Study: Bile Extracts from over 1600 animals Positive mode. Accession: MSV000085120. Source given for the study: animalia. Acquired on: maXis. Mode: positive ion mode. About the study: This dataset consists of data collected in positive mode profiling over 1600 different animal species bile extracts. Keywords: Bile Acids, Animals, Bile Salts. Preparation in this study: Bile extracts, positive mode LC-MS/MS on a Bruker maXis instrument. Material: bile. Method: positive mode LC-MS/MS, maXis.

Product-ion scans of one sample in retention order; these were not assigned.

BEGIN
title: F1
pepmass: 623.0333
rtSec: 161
mz, Abundance
269.940, 46
289.947, 75
331.952, 125
351.959, 102
393.972, 250
395.965, 60
413.978, 119
415.974, 114
455.939, 49
455.990, 201
457.985, 82
475.994, 249
477.989, 418
478.989, 64
540.005, 1000
541.011, 121
558.015, 330
623.031, 828
END

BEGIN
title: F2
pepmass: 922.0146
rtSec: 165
mz, Abundance
301.062, 104
449.148, 52
539.909, 54
645.017, 54
682.278, 63
713.060, 52
762.784, 53
922.015, 1000
END

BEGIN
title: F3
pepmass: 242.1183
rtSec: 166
mz, Abundance
161.070, 49
168.088, 82
214.027, 56
214.088, 1000
215.067, 80
215.093, 153
242.117, 121
END

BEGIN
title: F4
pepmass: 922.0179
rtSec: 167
mz, Abundance
218.986, 69
301.073, 187
790.000, 53
922.012, 1000
END

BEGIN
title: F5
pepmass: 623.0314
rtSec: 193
mz, Abundance
289.946, 83
290.926, 62
329.961, 53
331.951, 101
351.959, 87
353.958, 58
393.970, 229
413.978, 146
415.973, 172
455.987, 195
457.981, 61
475.996, 219
477.988, 422
478.982, 59
540.005, 1000
541.009, 133
558.018, 358
623.035, 940
END

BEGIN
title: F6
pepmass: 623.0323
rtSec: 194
mz, Abundance
289.946, 99
291.941, 50
309.951, 54
329.957, 51
331.953, 129
351.962, 97
393.972, 270
413.977, 167
415.973, 161
455.988, 188
457.978, 89
475.993, 241
477.990, 403
478.977, 54
540.006, 1000
541.012, 126
558.017, 359
623.033, 905
END

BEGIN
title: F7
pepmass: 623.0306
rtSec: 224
mz, Abundance
125.996, 52
245.940, 48
289.944, 94
331.953, 130
351.961, 120
373.963, 49
393.969, 244
395.968, 49
413.976, 151
415.970, 139
455.988, 206
457.982, 65
475.992, 252
477.991, 399
540.007, 1000
541.012, 116
558.019, 364
623.033, 888
END

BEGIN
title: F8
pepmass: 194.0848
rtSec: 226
mz, Abundance
95.068, 52
107.055, 119
120.050, 475
135.048, 257
137.056, 49
138.057, 174
148.009, 79
148.044, 1000
149.031, 94
189.028, 50
END

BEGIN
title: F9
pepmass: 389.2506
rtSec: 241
mz, Abundance
135.078, 42
149.016, 55
149.034, 44
161.138, 34
187.148, 52
216.069, 33
228.001, 39
235.094, 38
245.117, 37
259.104, 35
281.081, 36
285.150, 40
325.129, 46
328.087, 34
333.051, 34
370.168, 39
387.301, 39
389.248, 1000
END

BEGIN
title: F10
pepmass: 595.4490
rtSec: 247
mz, Abundance
106.071, 22
107.089, 20
117.075, 18
142.944, 21
143.092, 19
145.102, 24
163.128, 432
164.129, 53
184.073, 21
197.132, 21
199.145, 22
213.169, 18
253.198, 27
271.219, 19
397.298, 21
516.370, 50
593.263, 53
595.447, 1000
END

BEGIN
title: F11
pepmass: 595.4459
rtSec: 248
mz, Abundance
106.071, 35
107.095, 29
109.108, 17
145.102, 14
159.119, 19
161.111, 16
162.144, 15
163.125, 454
164.128, 51
165.134, 15
171.114, 15
187.140, 14
197.127, 16
253.199, 16
271.205, 18
379.299, 29
593.279, 26
595.444, 1000
END

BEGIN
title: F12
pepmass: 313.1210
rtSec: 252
mz, Abundance
120.051, 87
148.043, 1000
149.047, 99
153.137, 25
177.097, 19
211.090, 47
219.058, 27
221.073, 241
222.057, 24
223.086, 21
235.160, 22
237.067, 25
239.076, 26
253.057, 25
267.075, 285
268.078, 89
269.073, 23
295.105, 26
END

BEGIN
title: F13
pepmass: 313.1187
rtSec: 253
mz, Abundance
98.916, 50
120.050, 215
120.091, 51
148.042, 1000
148.997, 72
149.049, 127
166.087, 51
205.046, 51
221.072, 281
223.084, 117
237.068, 98
250.208, 50
253.071, 84
267.026, 73
267.075, 355
268.080, 74
269.081, 55
311.276, 51
END

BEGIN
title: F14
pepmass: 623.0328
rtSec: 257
mz, Abundance
287.948, 45
289.945, 73
290.927, 54
331.957, 116
351.960, 79
353.958, 57
393.971, 199
413.978, 127
415.974, 155
455.985, 189
457.987, 68
475.994, 217
477.989, 391
478.987, 61
540.006, 1000
541.013, 131
558.019, 325
623.032, 956
END

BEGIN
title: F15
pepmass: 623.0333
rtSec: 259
mz, Abundance
287.948, 63
289.937, 81
290.927, 56
331.953, 144
351.962, 84
353.959, 52
393.970, 237
413.979, 175
415.973, 177
455.987, 200
457.980, 74
475.996, 262
477.987, 456
478.987, 68
540.006, 1000
541.008, 116
558.016, 343
623.034, 944
END

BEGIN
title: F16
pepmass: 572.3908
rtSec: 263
mz, Abundance
124.121, 78
142.134, 69
223.164, 63
441.284, 79
453.296, 124
471.291, 157
471.311, 190
472.311, 153
473.318, 96
489.319, 667
490.323, 422
491.334, 467
492.336, 109
493.334, 69
494.370, 76
512.376, 111
570.377, 188
572.395, 1000
END

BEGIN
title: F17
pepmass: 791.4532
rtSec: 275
mz, Abundance
271.208, 66
273.226, 40
385.312, 106
397.310, 71
399.325, 189
400.328, 56
403.318, 293
404.324, 91
415.321, 109
417.335, 1000
418.338, 312
419.343, 46
435.348, 39
483.276, 188
484.284, 48
495.277, 94
497.290, 146
498.295, 54
END

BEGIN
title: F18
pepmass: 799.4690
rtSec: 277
mz, Abundance
271.208, 13
381.313, 35
399.324, 224
400.328, 69
401.333, 11
415.320, 15
417.335, 1000
418.338, 308
419.342, 50
435.346, 40
453.360, 13
479.283, 77
480.289, 23
495.277, 16
497.292, 432
498.297, 133
499.295, 43
515.304, 13
END

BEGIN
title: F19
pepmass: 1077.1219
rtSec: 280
mz, Abundance
399.326, 268
417.335, 882
418.338, 237
435.345, 107
470.385, 146
475.339, 422
476.344, 108
497.292, 1000
498.296, 352
499.295, 106
550.339, 180
555.295, 322
967.659, 128
985.671, 287
986.670, 169
1007.650, 378
1008.652, 212
1065.631, 100
END

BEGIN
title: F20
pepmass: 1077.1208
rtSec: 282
mz, Abundance
399.326, 237
400.328, 116
417.335, 753
418.339, 233
470.383, 122
475.340, 352
476.338, 130
497.293, 1000
498.297, 331
550.343, 178
555.297, 307
556.301, 116
967.660, 143
985.666, 323
986.670, 200
1007.653, 359
1008.657, 209
1065.635, 121
END

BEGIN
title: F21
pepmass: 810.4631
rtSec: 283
mz, Abundance
381.315, 91
399.326, 358
400.327, 78
417.334, 960
418.338, 289
435.342, 55
439.316, 57
457.329, 143
470.385, 127
475.339, 1000
476.343, 300
477.348, 72
479.282, 138
497.292, 712
498.297, 247
499.297, 61
555.297, 230
556.306, 67
END

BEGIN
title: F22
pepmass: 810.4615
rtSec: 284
mz, Abundance
381.317, 52
399.325, 263
400.328, 104
417.334, 857
418.340, 264
435.348, 60
457.329, 162
458.335, 48
470.382, 85
475.338, 1000
476.341, 286
477.338, 58
479.282, 85
497.291, 589
498.299, 199
499.289, 53
555.296, 181
556.303, 82
END

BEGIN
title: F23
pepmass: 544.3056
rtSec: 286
mz, Abundance
230.246, 51
253.199, 52
381.315, 256
382.320, 72
399.326, 438
400.332, 146
417.335, 653
418.335, 227
439.317, 90
457.329, 245
458.333, 69
475.339, 1000
476.343, 304
477.339, 51
479.268, 64
497.293, 163
498.307, 50
504.319, 68
END

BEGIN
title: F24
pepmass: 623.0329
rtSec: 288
mz, Abundance
287.949, 47
289.944, 75
331.954, 124
351.963, 91
353.956, 49
393.971, 209
395.971, 41
413.978, 126
415.973, 134
455.989, 214
457.983, 58
475.994, 214
477.989, 385
478.985, 56
540.006, 995
541.010, 131
558.017, 338
623.032, 1000
END

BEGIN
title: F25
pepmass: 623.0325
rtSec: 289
mz, Abundance
287.946, 50
289.943, 62
331.954, 127
351.962, 77
373.962, 45
393.971, 204
413.978, 143
415.974, 145
455.986, 198
457.981, 60
475.993, 234
477.988, 411
478.983, 61
540.006, 1000
541.009, 139
558.016, 344
559.021, 46
623.032, 973
END

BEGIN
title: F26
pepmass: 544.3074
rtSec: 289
mz, Abundance
145.102, 75
253.201, 71
255.210, 58
379.298, 59
381.311, 182
382.323, 74
399.325, 538
400.328, 101
417.335, 587
418.341, 157
439.324, 99
457.329, 240
458.331, 96
475.339, 1000
476.343, 260
479.282, 58
497.288, 172
504.306, 120
END

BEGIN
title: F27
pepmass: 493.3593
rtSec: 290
mz, Abundance
107.091, 186
133.107, 186
145.106, 346
147.121, 251
159.120, 405
161.136, 230
173.136, 212
199.151, 243
213.164, 361
227.182, 195
253.198, 192
255.212, 181
291.230, 184
381.313, 631
399.325, 1000
417.337, 527
421.321, 740
422.323, 250
END

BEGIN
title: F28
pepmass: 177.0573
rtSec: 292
mz, Abundance
111.051, 23
121.034, 336
122.038, 64
149.028, 1000
150.030, 110
END

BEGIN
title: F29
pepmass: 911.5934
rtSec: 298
mz, Abundance
253.197, 33
271.208, 33
337.254, 31
351.301, 171
352.305, 38
355.262, 466
356.264, 106
369.315, 471
370.316, 125
373.272, 1000
374.275, 274
375.276, 32
387.325, 244
388.326, 50
449.268, 86
467.280, 386
468.288, 120
469.283, 43
END

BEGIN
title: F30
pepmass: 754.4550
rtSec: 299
mz, Abundance
243.213, 34
253.197, 35
256.263, 173
257.230, 49
271.207, 63
351.303, 313
352.308, 70
369.314, 845
370.317, 246
371.322, 42
387.325, 241
388.331, 77
405.335, 33
449.270, 169
450.270, 33
467.281, 1000
468.285, 303
469.283, 95
END

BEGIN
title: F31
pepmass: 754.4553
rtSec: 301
mz, Abundance
243.211, 35
253.194, 36
256.266, 83
257.222, 38
271.206, 73
351.304, 292
352.306, 95
369.313, 868
370.317, 253
371.319, 28
387.325, 271
388.328, 65
405.339, 42
449.270, 198
450.277, 55
467.281, 1000
468.282, 283
469.285, 93
END

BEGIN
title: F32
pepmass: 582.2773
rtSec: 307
mz, Abundance
159.119, 29
256.265, 32
351.322, 29
487.217, 29
505.231, 52
523.245, 39
541.248, 201
542.202, 30
542.252, 64
543.260, 35
559.130, 44
559.260, 1000
560.266, 379
561.267, 86
562.261, 33
577.276, 93
578.246, 48
578.273, 48
END

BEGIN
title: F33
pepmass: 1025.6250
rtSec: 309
mz, Abundance
351.301, 69
367.265, 102
369.313, 135
370.316, 48
385.275, 104
387.327, 99
388.322, 43
403.283, 1000
404.285, 225
422.361, 73
427.318, 266
428.322, 113
445.329, 143
446.332, 48
449.275, 58
467.283, 238
468.280, 72
525.284, 60
END

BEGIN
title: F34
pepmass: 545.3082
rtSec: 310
mz, Abundance
142.942, 1000
143.086, 59
147.121, 64
185.140, 69
225.169, 53
271.179, 77
425.269, 150
426.269, 104
427.292, 82
427.322, 105
455.311, 114
456.308, 123
475.326, 59
485.257, 113
485.292, 168
486.274, 67
487.254, 64
545.306, 729
END

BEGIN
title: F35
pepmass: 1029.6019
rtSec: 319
mz, Abundance
109.108, 96
253.193, 91
255.211, 171
271.206, 316
272.217, 71
273.217, 195
381.305, 64
383.329, 135
399.326, 400
400.328, 109
401.334, 158
461.269, 270
462.270, 146
479.206, 87
479.284, 1000
480.277, 235
481.299, 165
498.311, 53
END

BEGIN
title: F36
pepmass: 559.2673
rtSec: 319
mz, Abundance
142.943, 717
144.940, 27
159.118, 31
160.945, 24
254.207, 30
314.210, 25
322.063, 23
389.250, 25
441.360, 24
475.351, 23
476.247, 27
476.346, 155
477.298, 24
477.336, 24
499.290, 25
526.302, 29
556.276, 26
559.266, 1000
END

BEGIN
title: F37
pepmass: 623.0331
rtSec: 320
mz, Abundance
269.935, 49
287.949, 42
289.944, 65
331.956, 117
351.961, 91
393.969, 243
413.978, 145
415.972, 145
455.929, 42
455.988, 188
457.977, 60
475.992, 248
477.989, 424
478.990, 45
540.005, 977
541.004, 123
558.019, 358
623.031, 1000
END

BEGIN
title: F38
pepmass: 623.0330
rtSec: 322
mz, Abundance
269.936, 56
289.947, 89
329.957, 59
331.954, 126
349.963, 55
351.959, 90
393.971, 248
413.976, 141
415.969, 149
455.990, 234
457.986, 81
475.995, 258
477.988, 418
540.007, 1000
541.011, 115
558.016, 340
559.016, 59
623.031, 917
END

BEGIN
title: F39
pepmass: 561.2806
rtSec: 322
mz, Abundance
103.096, 12
135.126, 12
142.942, 545
144.946, 13
145.104, 20
160.954, 12
176.859, 12
183.965, 13
257.201, 12
366.332, 20
441.340, 18
460.339, 19
463.284, 13
499.297, 38
559.223, 33
559.261, 67
559.331, 50
561.283, 1000
END

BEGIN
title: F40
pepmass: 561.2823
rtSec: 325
mz, Abundance
123.093, 16
142.907, 30
142.943, 629
144.913, 16
147.121, 26
184.073, 47
284.296, 40
439.315, 18
441.319, 16
442.332, 34
459.333, 20
461.308, 17
471.311, 19
543.259, 19
558.337, 18
559.264, 28
559.387, 17
561.284, 1000
END

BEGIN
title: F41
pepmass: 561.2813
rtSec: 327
mz, Abundance
106.082, 26
107.092, 27
109.077, 22
142.942, 636
144.939, 62
148.010, 27
159.114, 32
160.949, 29
184.077, 32
185.131, 28
242.208, 27
461.351, 34
486.309, 22
500.325, 23
559.207, 33
559.268, 51
559.332, 29
561.285, 1000
END

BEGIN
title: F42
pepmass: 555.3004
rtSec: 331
mz, Abundance
140.068, 72
142.943, 88
159.122, 60
227.177, 58
271.210, 57
439.322, 86
441.320, 117
457.312, 127
472.353, 55
473.311, 125
473.360, 137
474.366, 58
475.264, 100
475.338, 1000
476.343, 185
477.351, 61
478.354, 72
537.366, 104
END

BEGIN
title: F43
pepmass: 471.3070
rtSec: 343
mz, Abundance
145.106, 11
158.114, 8
171.120, 14
184.076, 9
189.150, 8
199.155, 10
214.173, 7
215.179, 9
246.190, 8
251.188, 10
253.198, 12
288.208, 7
397.293, 15
398.304, 13
445.297, 9
454.323, 7
469.279, 10
471.307, 1000
END

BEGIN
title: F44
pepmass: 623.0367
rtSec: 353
mz, Abundance
287.948, 53
289.941, 66
331.955, 111
333.956, 51
351.958, 99
353.960, 65
393.973, 243
413.980, 172
415.971, 179
455.990, 206
457.981, 91
475.996, 242
477.988, 378
478.993, 51
540.005, 994
541.014, 121
558.018, 331
623.033, 1000
END

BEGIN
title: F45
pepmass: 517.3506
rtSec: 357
mz, Abundance
105.043, 19
126.022, 26
143.069, 20
159.120, 24
163.120, 19
179.187, 21
184.076, 29
201.144, 19
215.192, 23
255.190, 22
264.265, 25
271.211, 21
357.225, 31
427.320, 58
428.315, 25
457.327, 18
515.321, 35
517.347, 1000
END

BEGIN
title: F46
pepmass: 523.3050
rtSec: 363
mz, Abundance
104.111, 173
146.105, 60
159.118, 67
165.164, 84
184.076, 1000
185.077, 116
185.142, 60
341.314, 76
425.339, 597
426.338, 163
427.300, 94
427.337, 84
443.311, 117
443.346, 148
444.353, 123
445.341, 90
453.352, 71
521.318, 109
END

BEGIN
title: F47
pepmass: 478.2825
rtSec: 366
mz, Abundance
121.069, 92
133.092, 68
147.087, 38
165.097, 37
177.116, 57
178.118, 14
184.081, 17
233.192, 96
277.218, 55
353.143, 14
363.181, 37
407.203, 68
408.204, 18
451.225, 37
463.246, 19
475.282, 22
475.761, 15
478.281, 1000
END

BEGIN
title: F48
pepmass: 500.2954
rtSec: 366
mz, Abundance
121.070, 73
133.089, 56
135.084, 19
147.082, 39
165.095, 32
166.096, 30
177.115, 43
233.192, 99
234.195, 33
277.211, 72
363.173, 20
407.207, 58
451.228, 52
452.223, 21
495.240, 47
497.273, 25
497.799, 30
500.293, 1000
END

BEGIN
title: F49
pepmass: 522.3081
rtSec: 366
mz, Abundance
104.114, 39
121.070, 151
133.088, 102
165.095, 61
177.118, 94
184.075, 146
209.125, 37
210.120, 41
233.190, 133
277.215, 119
363.182, 55
407.204, 120
408.209, 39
425.329, 59
451.234, 80
495.257, 92
519.310, 38
522.309, 1000
END

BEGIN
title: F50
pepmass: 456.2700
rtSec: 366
mz, Abundance
121.070, 111
133.089, 104
135.079, 19
147.084, 29
163.117, 18
165.096, 32
177.114, 31
233.193, 104
234.193, 21
277.221, 46
287.151, 18
363.175, 18
407.206, 50
451.228, 60
452.231, 29
453.261, 34
453.747, 21
456.267, 1000
END

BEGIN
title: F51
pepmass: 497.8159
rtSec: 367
mz, Abundance
121.071, 724
133.089, 556
147.083, 278
159.112, 200
165.097, 467
177.119, 362
184.075, 176
209.120, 275
233.191, 1000
277.216, 498
363.180, 175
399.321, 414
407.200, 366
417.336, 445
451.221, 464
494.312, 219
495.256, 358
495.315, 874
END

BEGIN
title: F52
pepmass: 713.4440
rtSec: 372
mz, Abundance
184.076, 23
203.099, 6
223.134, 5
233.191, 6
234.172, 7
357.137, 7
365.135, 6
371.163, 66
372.162, 13
385.173, 5
389.161, 6
443.300, 5
529.476, 6
711.427, 5
713.444, 1000
END

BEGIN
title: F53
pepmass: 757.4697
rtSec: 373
mz, Abundance
141.064, 9
142.959, 8
179.120, 8
184.077, 47
232.098, 8
233.188, 10
285.227, 13
337.227, 9
357.146, 15
361.226, 9
371.090, 8
371.163, 27
373.187, 8
377.273, 8
409.781, 8
639.375, 8
750.330, 8
757.472, 1000
END

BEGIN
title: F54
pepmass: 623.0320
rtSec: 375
mz, Abundance
125.998, 58
289.944, 107
331.954, 116
351.960, 68
373.963, 59
393.969, 262
395.963, 58
413.978, 152
415.981, 151
455.988, 243
457.988, 78
475.994, 224
477.988, 392
478.990, 68
540.007, 1000
541.005, 109
558.017, 331
623.034, 836
END

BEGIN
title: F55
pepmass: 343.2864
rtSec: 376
mz, Abundance
123.086, 49
151.120, 49
177.028, 53
184.073, 1000
185.080, 204
213.075, 63
250.241, 64
256.269, 105
264.208, 73
264.267, 648
265.243, 49
265.275, 78
276.279, 51
283.199, 54
309.298, 60
324.194, 50
327.057, 76
END

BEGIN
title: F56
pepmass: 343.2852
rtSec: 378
mz, Abundance
96.078, 108
99.076, 57
125.003, 53
153.094, 53
181.103, 48
184.018, 85
184.074, 1000
185.082, 144
250.249, 49
251.242, 76
264.273, 420
265.268, 182
266.282, 55
300.182, 49
301.143, 83
327.078, 110
341.243, 95
END

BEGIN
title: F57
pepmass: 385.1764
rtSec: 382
mz, Abundance
105.072, 86
147.117, 53
184.071, 77
185.035, 75
187.150, 68
213.162, 102
223.209, 53
225.100, 54
231.223, 50
252.192, 48
259.249, 48
287.241, 58
352.354, 68
360.241, 63
383.169, 62
383.208, 63
385.175, 1000
END

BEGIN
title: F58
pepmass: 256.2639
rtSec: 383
mz, Abundance
136.128, 48
139.085, 39
143.089, 41
172.173, 94
180.195, 37
216.142, 53
256.264, 1000
END

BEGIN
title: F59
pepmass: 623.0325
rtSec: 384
mz, Abundance
269.941, 65
289.944, 74
329.960, 73
331.957, 125
351.961, 107
353.957, 68
373.960, 58
393.968, 253
395.976, 50
413.978, 158
415.970, 133
455.984, 207
475.994, 221
477.989, 379
540.005, 963
541.013, 104
558.018, 359
623.034, 1000
END

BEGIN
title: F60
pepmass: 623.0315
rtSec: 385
mz, Abundance
289.950, 65
290.927, 78
291.938, 63
331.955, 128
333.952, 65
351.956, 100
393.971, 240
395.961, 73
413.974, 187
415.972, 124
455.984, 202
457.984, 78
475.996, 261
477.991, 368
540.004, 1000
541.014, 122
558.019, 337
623.031, 877
END

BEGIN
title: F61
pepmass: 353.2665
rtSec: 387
mz, Abundance
98.992, 33
99.106, 15
104.108, 24
107.089, 31
108.084, 17
109.108, 17
123.123, 17
125.006, 140
184.076, 1000
185.044, 17
185.081, 76
186.076, 23
256.254, 30
264.269, 463
265.269, 91
266.280, 24
267.289, 18
351.250, 45
END

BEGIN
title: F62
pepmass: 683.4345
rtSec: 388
mz, Abundance
164.924, 43
184.051, 44
184.076, 65
192.112, 60
196.192, 40
228.164, 44
242.099, 50
264.274, 63
353.271, 125
371.161, 45
385.181, 184
386.177, 48
387.190, 41
540.028, 49
593.109, 41
621.984, 51
622.037, 62
683.433, 1000
END

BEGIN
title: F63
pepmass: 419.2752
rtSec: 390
mz, Abundance
107.074, 70
108.064, 72
121.103, 56
127.127, 58
135.087, 51
140.116, 52
155.009, 69
157.107, 83
158.922, 52
171.057, 66
173.127, 70
218.071, 54
227.157, 69
246.012, 52
293.138, 102
381.307, 51
411.830, 71
419.270, 1000
END

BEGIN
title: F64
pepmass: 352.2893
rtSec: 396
mz, Abundance
104.112, 21
125.003, 33
137.133, 14
163.153, 15
184.032, 39
184.077, 1000
185.077, 76
186.084, 17
237.147, 17
256.260, 44
257.257, 16
262.248, 13
264.220, 41
264.268, 555
265.220, 15
265.274, 117
266.269, 18
315.175, 13
END

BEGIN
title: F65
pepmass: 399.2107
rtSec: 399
mz, Abundance
109.105, 500
117.968, 445
121.106, 592
148.057, 433
159.015, 1000
184.016, 445
184.068, 567
198.968, 427
213.067, 445
222.035, 702
226.190, 433
255.999, 945
276.011, 604
313.183, 628
352.340, 592
380.289, 433
381.299, 488
397.187, 421
END

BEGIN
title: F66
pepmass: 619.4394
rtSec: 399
mz, Abundance
289.944, 123
329.962, 54
331.956, 107
351.956, 122
353.954, 65
391.987, 50
393.972, 229
395.953, 70
413.977, 146
415.971, 114
455.986, 176
457.987, 72
475.995, 285
477.990, 383
540.005, 1000
541.017, 98
558.019, 358
619.438, 921
END

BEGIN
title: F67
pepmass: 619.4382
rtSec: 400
mz, Abundance
269.944, 63
287.947, 61
289.943, 64
331.958, 129
351.961, 113
353.959, 57
393.971, 245
395.966, 57
413.980, 152
415.974, 107
455.988, 205
457.975, 70
475.994, 241
477.990, 390
540.008, 1000
541.016, 110
558.016, 443
619.437, 693
END

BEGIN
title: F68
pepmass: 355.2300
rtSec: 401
mz, Abundance
97.079, 60
105.078, 72
119.087, 68
125.004, 245
141.064, 68
171.017, 108
184.027, 74
184.076, 1000
185.030, 153
185.080, 243
186.032, 63
186.077, 106
199.002, 58
199.044, 96
256.267, 58
264.269, 604
265.274, 328
355.228, 123
END

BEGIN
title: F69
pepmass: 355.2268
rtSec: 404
mz, Abundance
105.077, 55
119.059, 45
119.089, 72
125.005, 122
133.070, 62
135.123, 49
136.054, 49
137.067, 80
170.981, 38
171.007, 61
184.077, 1000
185.022, 56
185.078, 100
191.105, 44
199.048, 45
257.276, 38
264.268, 421
265.274, 281
END

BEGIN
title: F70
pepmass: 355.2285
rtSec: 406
mz, Abundance
97.071, 46
105.074, 89
107.054, 53
114.102, 46
119.059, 74
124.978, 66
125.004, 207
171.018, 149
172.018, 45
184.074, 1000
185.033, 168
185.077, 268
199.042, 80
256.261, 50
264.269, 496
265.270, 309
266.270, 58
268.028, 49
END

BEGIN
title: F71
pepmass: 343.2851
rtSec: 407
mz, Abundance
97.109, 39
98.991, 42
119.092, 43
125.004, 116
142.049, 38
184.077, 1000
184.135, 38
185.028, 55
185.076, 73
235.210, 38
250.241, 56
264.269, 856
265.269, 202
297.152, 40
327.083, 44
332.677, 55
341.211, 50
END

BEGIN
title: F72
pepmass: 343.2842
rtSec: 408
mz, Abundance
95.093, 43
104.107, 37
124.974, 28
125.009, 61
147.118, 30
184.024, 36
184.076, 1000
185.076, 91
230.106, 30
250.261, 32
256.272, 32
263.263, 34
264.267, 466
265.273, 105
301.141, 29
314.198, 28
327.080, 45
341.154, 36
END

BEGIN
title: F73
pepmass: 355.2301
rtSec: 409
mz, Abundance
105.072, 65
117.076, 43
119.091, 55
125.000, 139
177.135, 55
184.076, 1000
184.986, 50
185.025, 66
185.078, 143
185.144, 40
186.045, 44
197.080, 41
199.050, 87
256.266, 85
264.270, 293
264.918, 39
265.270, 239
266.280, 45
END

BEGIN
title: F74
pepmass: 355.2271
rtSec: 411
mz, Abundance
95.094, 38
111.118, 38
119.058, 60
119.091, 60
125.006, 251
135.053, 38
135.119, 36
137.056, 40
150.067, 47
184.076, 1000
185.014, 78
185.080, 168
186.074, 36
257.254, 35
264.242, 71
264.270, 542
265.276, 353
266.274, 51
END
